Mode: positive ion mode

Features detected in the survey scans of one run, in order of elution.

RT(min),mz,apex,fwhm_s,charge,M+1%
3.15,700.156,8.7e1,3,-,-
3.15,130.968,4.6e1,28,-,-
3.15,128.951,3.6e1,23,-,-
3.19,159.095,5.7e1,4,-,-
3.20,192.068,2.3e1,3,-,-
3.20,209.094,2.2e1,3,-,-
3.20,263.143,4.8e1,2,-,-
3.20,132.085,2.6e1,2,-,-
3.20,144.082,2.4e1,2,-,-
3.20,141.964,2.2e1,3,-,-
3.21,229.157,4.6e1,3,-,-
3.21,303.141,2.5e1,4,-,-
3.22,483.046,4.1e1,2,-,-
3.23,113.062,2.3e1,2,-,-
3.24,743.199,3.8e1,8,-,-
3.25,237.124,6.2e1,2,-,-
3.25,743.209,3.5e1,6,-,-
3.25,540.244,2.3e1,4,-,-
3.26,166.085,2.2e1,6,-,-
3.26,128.953,3.5e1,4,-,-
3.28,727.204,7.3e1,3,-,-
3.28,342.210,2.3e1,2,-,-
3.31,374.228,6.1e1,3,-,-
3.31,277.120,5.8e1,2,-,-
3.32,158.962,7.4e1,56,-,-
3.34,261.141,7.2e1,3,-,-
3.34,266.156,3.6e1,3,-,-
3.35,227.167,2.4e1,4,-,-
3.36,757.213,8.1e1,3,-,-
3.36,232.176,6.3e1,3,-,-
3.36,573.257,4.8e1,3,-,-
3.37,730.170,5.5e1,3,-,-
3.37,418.223,2.6e1,3,-,-
3.37,111.018,2.2e1,9,-,-
3.37,581.149,4.4e1,4,-,-
3.37,916.220,2.9e1,3,1,45
3.37,361.114,2.8e1,3,-,-
3.38,599.163,5.1e1,7,-,-
3.38,186.959,2.6e1,9,-,-
3.39,114.093,2.8e1,2,-,-
3.40,743.207,3.6e1,5,-,-
3.41,295.167,3.0e1,4,-,-
3.42,259.114,2.1e1,5,-,-
3.42,147.045,5.1e1,5,-,-
3.43,339.107,3.6e1,3,-,-
3.48,787.224,8.0e1,4,-,-
3.48,695.082,3.2e1,4,-,-
3.48,197.083,2.8e1,3,-,-
3.48,111.020,2.9e1,16,-,-
3.50,374.233,5.4e1,3,-,-
3.51,375.231,2.3e1,3,-,-
3.53,339.107,2.3e1,5,-,-
3.53,186.957,2.6e1,7,-,-
3.55,334.033,6.4e1,3,-,-
3.55,702.194,5.5e1,2,-,-
3.55,457.111,5.2e1,4,1,29
3.55,117.091,5.2e1,2,-,-
3.58,377.173,3.5e1,2,-,-
3.58,245.183,2.2e1,3,-,-
3.60,1183.275,6.4e1,3,-,-
3.60,607.596,5.4e1,3,-,-
3.60,612.115,4.5e1,3,-,-
3.60,634.060,3.0e1,4,-,-
3.60,349.184,2.4e1,3,-,-
3.61,608.103,7.2e1,3,2,45
3.61,1215.205,5.7e1,3,-,-
3.61,597.146,3.8e1,5,-,-
3.61,680.068,3.2e1,3,-,-
3.61,681.078,2.7e1,3,-,-
3.61,691.067,2.5e1,3,-,-
3.61,629.133,2.5e1,5,-,-
3.62,715.058,3.3e1,3,-,-
3.63,495.294,3.1e1,5,-,-
3.63,645.121,2.6e1,5,-,-
3.64,130.160,4.1e1,3,-,-
3.64,437.170,2.5e1,4,-,-
3.64,436.176,8.5e1,5,-,-
3.66,727.206,6.6e1,4,1,38
3.66,468.114,2.1e1,3,-,-
3.67,467.117,7.4e1,5,-,-
3.67,346.197,4.4e1,2,-,-
3.67,444.214,3.7e1,2,-,-
3.67,728.195,2.7e1,4,-,-
3.68,141.962,3.3e1,7,-,-
3.69,457.115,2.3e1,4,-,-
3.70,147.046,4.1e1,2,-,-
3.70,655.182,3.8e1,3,-,-
3.71,773.212,5.3e1,2,-,-
3.71,263.140,4.2e1,7,-,-
3.71,616.252,3.0e1,3,-,-
3.72,745.207,2.1e1,3,-,-
3.73,743.197,6.9e1,4,-,-
3.73,111.019,2.4e1,5,-,-
3.73,952.782,2.1e1,2,-,-
3.74,420.253,2.1e1,3,-,-
3.75,113.964,5.0e1,8,-,-
3.75,128.951,3.5e1,9,-,-
3.76,667.843,8.1e1,4,2,80
3.76,693.075,3.2e1,5,-,-
3.76,111.022,2.7e1,3,-,-
3.78,408.178,6.1e1,3,-,-
3.80,607.596,6.3e1,6,-,-
3.80,1794.361,4.9e1,3,1,123
3.80,681.069,4.8e1,3,-,-
3.80,1739.435,4.3e1,3,-,-
3.80,1774.465,3.2e1,2,-,-
3.81,585.142,8.9e1,4,-,-
3.81,608.101,8.5e1,7,2,48
3.81,597.145,8.3e1,8,-,-
3.81,1216.199,6.8e1,4,1,51
3.81,680.067,6.2e1,4,-,-
3.81,1773.431,4.7e1,3,-,-
3.81,461.108,3.4e1,6,-,-
3.81,1763.404,3.3e1,4,1,97
3.81,1194.273,2.3e1,3,-,-
3.82,598.140,2.3e1,7,-,-
3.83,177.054,3.5e1,2,-,-
3.83,379.109,2.7e1,3,-,-
3.83,605.122,2.2e1,6,-,-
3.84,263.140,2.6e1,3,-,-
3.85,141.961,2.1e1,6,-,-
3.86,408.174,8.1e1,3,-,-
3.86,338.543,2.7e1,7,-,-
3.86,634.059,7.4e1,6,-,-
3.86,409.187,5.7e1,4,-,-
3.86,1743.449,2.9e1,2,-,-
3.86,599.117,2.2e1,4,-,-
3.87,564.147,6.2e1,4,-,-
3.87,207.139,4.3e1,3,-,-
3.87,1168.276,3.3e1,3,-,-
3.87,225.149,2.2e1,3,-,-
3.88,1199.223,5.3e1,4,-,-
3.88,1710.443,4.1e1,2,-,-
3.88,600.103,3.6e1,5,-,-
3.89,341.134,4.3e1,4,-,-
3.90,588.133,4.5e1,5,-,-
3.90,328.036,2.6e1,3,-,-
3.92,385.129,5.2e1,3,-,-
3.92,177.058,2.6e1,4,-,-
3.92,1832.461,5.6e1,2,1,68
3.92,545.037,2.7e1,3,-,-
3.93,1243.290,9.1e1,2,-,-
3.93,667.080,4.7e1,3,-,-
3.93,628.159,2.2e1,3,-,-
3.94,666.073,4.5e1,4,-,-
3.94,625.142,2.9e1,3,-,-
3.94,1277.247,2.4e1,3,-,-
3.96,757.214,5.5e1,4,1,48
3.97,461.248,5.7e1,3,-,-
3.97,640.274,5.4e1,3,2,62
3.97,787.212,3.2e1,4,-,-
3.97,111.020,2.3e1,13,-,-
3.98,334.138,6.0e1,3,-,-
3.99,422.158,9.2e1,4,-,-
4.01,355.067,4.6e1,5,-,-
4.01,765.365,4.5e1,3,-,-
4.01,632.297,3.9e1,3,-,-
4.03,209.154,8.0e1,2,-,-
4.03,263.138,3.6e1,6,-,-
4.03,442.128,3.2e1,4,-,-
4.03,186.961,2.4e1,7,-,-
4.03,561.032,4.9e1,2,-,-
4.03,191.141,3.9e1,3,-,-
4.03,141.963,2.4e1,8,-,-
4.03,127.075,2.1e1,2,-,-
4.03,451.131,2.1e1,3,-,-
4.04,272.116,5.2e1,3,-,-
4.05,664.073,5.0e1,4,-,-
4.05,619.068,4.7e1,4,-,-
4.05,591.613,4.1e1,3,2,105
4.05,246.191,3.4e1,3,-,-
4.06,445.114,6.5e1,4,-,-
4.06,1185.232,5.9e1,2,-,-
4.06,1746.361,5.8e1,3,1,142
4.06,1715.432,5.4e1,3,1,113
4.06,452.226,4.8e1,4,-,-
4.07,1749.405,3.4e1,3,-,-
4.08,1520.282,6.6e1,3,-,-
4.08,434.012,6.9e1,3,-,-
4.08,1296.202,6.2e1,3,-,-
4.08,927.203,2.3e1,2,-,-
4.09,437.991,9.2e1,3,1,29
4.09,699.113,8.9e1,3,-,-
4.09,361.054,6.4e1,4,-,-
4.09,304.165,5.0e1,3,-,-
4.09,1071.110,4.7e1,3,-,-
4.09,293.062,4.6e1,4,-,-
4.09,728.224,3.8e1,4,-,-
4.09,341.754,2.2e1,4,-,-
4.10,436.017,3.8e1,2,-,-
4.12,169.051,2.1e1,2,-,-
4.13,471.092,6.1e1,3,-,-
4.13,757.216,6.1e1,3,-,-
4.13,151.041,5.5e1,3,-,-
4.14,758.205,2.3e1,4,-,-
4.14,128.953,2.8e1,22,-,-
4.14,141.958,2.3e1,10,-,-
4.15,618.069,6.5e1,4,-,-
4.15,1130.316,6.3e1,3,-,-
4.15,773.190,5.4e1,3,-,-
4.16,1183.216,8.1e1,4,1,40
4.16,1747.365,2.8e1,3,-,-
4.17,1182.215,6.4e1,4,-,-
4.17,592.102,4.6e1,3,-,-
4.17,568.821,3.6e1,4,-,-
4.17,957.142,3.5e1,5,-,-
4.18,664.064,3.8e1,5,-,-
4.19,563.211,8.6e1,4,-,-
4.19,181.050,7.2e1,3,-,-
4.19,375.128,4.5e1,3,-,-
4.19,700.363,2.2e1,5,-,-
4.20,337.058,2.3e1,4,-,-
4.21,484.229,2.3e1,2,-,-
4.21,610.265,2.3e1,6,-,-
4.22,634.229,6.9e1,3,-,-
4.22,758.227,2.4e1,6,-,-
4.23,611.162,7.8e1,16,-,-
4.23,177.054,3.2e1,4,-,-
4.24,128.951,3.7e1,6,-,-
4.24,476.305,3.0e1,2,-,-
4.25,237.190,7.5e1,4,-,-
4.29,1213.295,5.0e1,3,-,-
4.30,1060.508,5.1e1,2,-,-
4.30,1189.319,3.5e1,3,-,-
4.30,1838.421,2.4e1,3,-,-
4.30,636.241,7.3e1,3,-,-
4.30,435.214,2.5e1,5,-,-
4.30,325.039,2.4e1,3,-,-
4.31,666.210,3.5e1,4,-,-
4.34,130.966,4.4e1,13,-,-
4.35,113.962,4.7e1,4,-,-
4.35,787.220,3.4e1,3,-,-
4.35,679.349,2.5e1,3,-,-
4.35,581.154,2.4e1,6,-,-
4.35,737.157,4.5e1,4,-,-
4.35,113.965,3.7e1,25,-,-
4.35,141.958,2.5e1,5,-,-
4.36,741.207,6.0e1,2,-,-
4.36,609.289,4.2e1,4,3,68
4.38,452.215,3.3e1,3,-,-
4.38,433.115,2.1e1,5,-,-
4.39,105.033,8.4e1,3,-,-
4.40,761.032,4.4e1,3,-,-
4.41,771.201,5.4e1,3,1,53
4.41,840.113,4.3e1,4,-,-
4.41,1435.310,3.1e1,4,-,-
4.42,819.197,8.0e1,3,-,-
4.42,802.197,4.6e1,4,-,-
4.43,1302.258,9.1e1,3,1,88
4.43,1271.319,9.0e1,3,-,-
4.43,464.118,5.9e1,4,-,-
4.43,801.196,5.3e1,5,-,-
4.43,785.186,4.9e1,3,1,72
4.43,841.121,4.5e1,3,-,-
4.43,649.147,3.3e1,5,-,-
4.43,1305.269,3.1e1,3,-,-
4.44,219.102,6.4e1,4,-,-
4.44,657.161,2.9e1,5,-,-
4.46,235.179,2.3e1,4,-,-
4.46,804.085,2.8e1,4,3,129
4.47,339.068,2.9e1,6,-,-
4.48,611.164,6.5e1,15,-,-
4.48,128.953,4.0e1,16,-,-
4.48,141.958,2.1e1,5,-,-
4.49,737.738,4.6e1,3,-,-
4.49,346.233,3.9e1,3,-,-
4.49,581.167,3.0e1,8,-,-
4.50,737.408,8.8e1,4,1,13
4.50,496.218,7.1e1,4,1,41
4.50,113.964,4.6e1,25,-,-
4.51,318.179,3.1e1,2,-,-
4.51,758.212,3.1e1,3,-,-
4.51,186.956,2.6e1,6,-,-
4.51,612.166,2.5e1,4,-,-
4.52,566.148,2.6e1,9,-,-
4.52,777.081,5.0e1,3,-,-
4.52,705.128,4.4e1,4,1,40
4.52,1366.289,3.4e1,3,-,-
4.52,514.899,2.5e1,2,-,-
4.53,682.138,9.0e1,4,-,-
4.53,332.218,8.5e1,3,-,-
4.53,777.092,5.1e1,4,-,-
4.54,597.168,4.3e1,4,-,-
4.54,603.796,2.8e1,5,2,85
4.55,569.306,2.5e1,4,-,-
4.56,415.103,2.3e1,3,-,-
4.57,111.019,3.2e1,24,-,-
4.57,609.184,9.3e1,3,-,-
4.57,158.962,7.2e1,15,-,-
4.57,423.126,3.7e1,4,-,-
4.58,758.200,7.0e1,3,-,-
4.58,496.210,4.7e1,4,-,-
4.58,709.613,2.1e1,5,-,-
4.59,788.212,5.4e1,2,-,-
4.60,316.227,5.0e1,3,-,-
4.60,709.864,2.3e1,4,-,-
4.63,370.243,7.9e1,3,-,-
4.63,581.146,6.0e1,5,-,-
4.63,193.086,2.7e1,4,-,-
4.63,163.134,2.5e1,3,-,-
4.63,578.158,2.4e1,7,-,-
4.64,409.107,5.2e1,3,-,-
4.64,767.152,2.8e1,4,-,-
4.64,554.218,2.6e1,4,-,-
4.66,137.059,7.9e1,3,-,-
4.66,325.134,2.8e1,6,-,-
4.66,597.159,2.2e1,5,-,-
4.67,521.202,4.5e1,3,-,-
4.67,779.176,2.5e1,3,-,-
4.68,303.051,9.0e1,3,-,-
4.68,609.179,7.9e1,3,1,36
4.68,165.054,8.5e1,3,-,-
4.68,423.128,4.4e1,3,-,-
4.68,289.987,2.4e1,4,-,-
4.69,313.143,5.7e1,3,-,-
4.69,540.241,5.4e1,4,-,-
4.69,522.214,2.6e1,4,-,-
4.71,851.252,2.7e1,4,-,-
4.71,589.177,2.2e1,5,-,-
4.72,579.165,2.1e1,7,-,-
4.73,448.105,2.3e1,3,-,-
4.73,287.059,2.2e1,3,-,-
4.74,831.244,4.8e1,3,1,60
4.74,735.896,3.9e1,4,-,-
4.74,379.095,2.6e1,3,-,-
4.74,340.077,6.3e1,5,-,-
4.74,186.959,3.0e1,11,-,-
4.74,736.385,2.3e1,3,-,-
4.75,437.990,3.8e1,3,-,-
4.76,344.252,5.6e1,4,-,-
4.77,479.119,9.3e1,3,-,-
4.77,801.238,7.3e1,3,-,-
4.77,596.181,3.7e1,3,-,-
4.78,787.221,2.3e1,6,-,-
4.79,578.156,3.7e1,11,-,-
4.79,141.960,3.0e1,5,-,-
4.80,596.162,3.9e1,4,-,-
4.80,574.283,3.0e1,5,-,-
4.80,574.034,2.7e1,3,-,-
4.81,565.165,2.1e1,4,-,-
4.83,758.017,3.3e1,4,3,139
4.83,303.051,2.9e1,3,-,-
4.83,503.188,2.6e1,4,-,-
4.84,165.056,4.9e1,3,-,-
4.84,679.091,2.8e1,3,-,-
4.85,855.149,6.1e1,4,-,-
4.85,800.564,4.3e1,3,-,-
4.85,815.201,3.6e1,5,-,-
4.85,813.182,3.4e1,3,-,-
4.85,856.135,2.9e1,4,1,83
4.85,1626.343,3.6e1,4,-,-
4.85,624.287,2.9e1,4,-,-
4.85,1623.406,2.8e1,3,-,-
4.86,1541.427,9.0e1,4,1,92
4.86,763.188,9.0e1,4,-,-
4.86,1293.351,6.9e1,2,1,72
4.86,195.066,5.0e1,3,-,-
4.86,809.169,3.0e1,5,-,-
4.86,209.152,2.9e1,3,-,-
4.86,678.089,2.9e1,3,-,-
4.86,1593.413,2.7e1,4,-,-
4.87,1594.357,7.7e1,4,1,88
4.87,1511.404,5.3e1,3,-,-
4.87,771.875,4.2e1,4,-,-
4.87,1233.329,3.5e1,2,-,-
4.87,1563.414,3.1e1,3,-,-
4.87,796.145,2.3e1,4,-,-
4.88,1564.360,5.6e1,3,-,-
4.88,798.167,3.3e1,4,-,-
4.88,211.135,3.0e1,3,-,-
4.88,1513.425,2.7e1,3,-,-
4.88,1597.361,2.5e1,4,-,-
4.88,1234.352,2.2e1,4,-,-
4.89,770.202,6.7e1,4,-,-
4.89,413.062,2.4e1,3,-,-
4.92,663.307,4.4e1,3,-,-
4.92,641.184,3.8e1,7,1,47
4.92,197.119,2.4e1,3,-,-
4.93,319.049,3.7e1,4,-,-
4.93,852.270,3.1e1,3,-,-
4.93,111.022,2.9e1,6,-,-
4.93,247.136,2.2e1,3,-,-
4.94,449.181,4.2e1,3,-,-
4.94,743.193,2.5e1,3,-,-
4.95,207.067,6.8e1,4,-,-
4.95,186.960,2.7e1,12,-,-
4.95,225.076,2.6e1,3,-,-
4.96,113.965,4.3e1,11,-,-
4.96,579.166,8.0e1,4,1,32
4.97,495.128,5.7e1,3,-,-
4.97,141.962,2.2e1,4,-,-
4.97,325.109,2.1e1,3,-,-
4.98,773.202,4.9e1,3,-,-
4.98,111.019,3.6e1,26,-,-
4.98,424.223,2.2e1,3,-,-
4.99,355.119,6.9e1,5,-,-
4.99,596.182,3.7e1,3,-,-
5.00,624.282,2.8e1,3,-,-
5.01,690.189,3.9e1,3,-,-
5.01,438.101,8.2e1,4,-,-
